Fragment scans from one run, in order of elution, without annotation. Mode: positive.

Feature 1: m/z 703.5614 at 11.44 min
#Product m/z	I
703.565	999
644.170	7
335.218	53
184.073	111

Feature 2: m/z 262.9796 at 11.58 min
#Product m/z	I
262.982	999
234.074	22
221.086	11
221.040	11
203.111	102
203.075	210
203.051	20
180.983	32
180.975	10
175.129	9
162.007	79
161.064	151
144.046	17
143.054	192
143.018	57
142.976	179
142.965	26
137.108	8
135.112	17
132.138	394
132.043	8
119.017	82
104.991	500
101.949	199
101.007	122
100.980	14
98.976	43
86.096	20
83.008	13
82.998	54

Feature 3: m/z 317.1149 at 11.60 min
#Product m/z	I
317.114	999
300.131	55
299.178	55
299.150	57
282.244	26
274.989	39
274.975	74
258.991	25
257.134	55
256.963	371
256.893	13
254.129	13
196.952	33
174.015	62
135.000	9
134.112	9
109.030	33
98.974	84
82.943	14
80.954	21

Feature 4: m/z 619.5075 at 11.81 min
#Product m/z	I
619.510	999
617.507	6
617.496	5
601.498	21
563.446	76
562.436	7
560.931	5
560.168	18
559.950	37
559.843	8
559.235	10
559.162	12
547.420	6
543.904	20
542.922	32
525.896	98
507.384	44
479.356	13
395.257	13
353.210	86
341.209	11
339.198	12
337.218	6
299.162	24
297.148	76
251.100	6
243.100	20
241.086	17

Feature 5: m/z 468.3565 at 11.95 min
#Product m/z	I
468.357	999
466.856	6
453.330	26
451.358	8
440.362	8
425.339	192
411.326	9
397.269	7
327.191	12
283.173	6
271.129	10
257.115	26
244.106	21
202.059	204
189.051	39
188.044	65
159.040	27

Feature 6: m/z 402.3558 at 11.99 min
#Product m/z	I
402.357	999
385.337	36
385.299	34
385.218	19
385.132	17
385.082	42
384.329	30
344.988	42
343.163	16
343.052	24
342.930	72
342.244	24
342.194	28
342.095	94
341.982	30
341.090	20
325.232	23
320.934	47
311.290	23
301.141	314
283.263	798
282.929	27
282.142	40
281.960	22
274.977	14
271.959	14
262.982	21
258.890	14
256.964	28
240.944	17
228.159	20
222.916	34
221.084	26
205.067	23
128.953	15
88.111	43

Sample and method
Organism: Homo sapiens
Preparation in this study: Serum lipid extraction.
Clinical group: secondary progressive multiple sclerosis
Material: serum
Method: LC-QTOF positive mode
Data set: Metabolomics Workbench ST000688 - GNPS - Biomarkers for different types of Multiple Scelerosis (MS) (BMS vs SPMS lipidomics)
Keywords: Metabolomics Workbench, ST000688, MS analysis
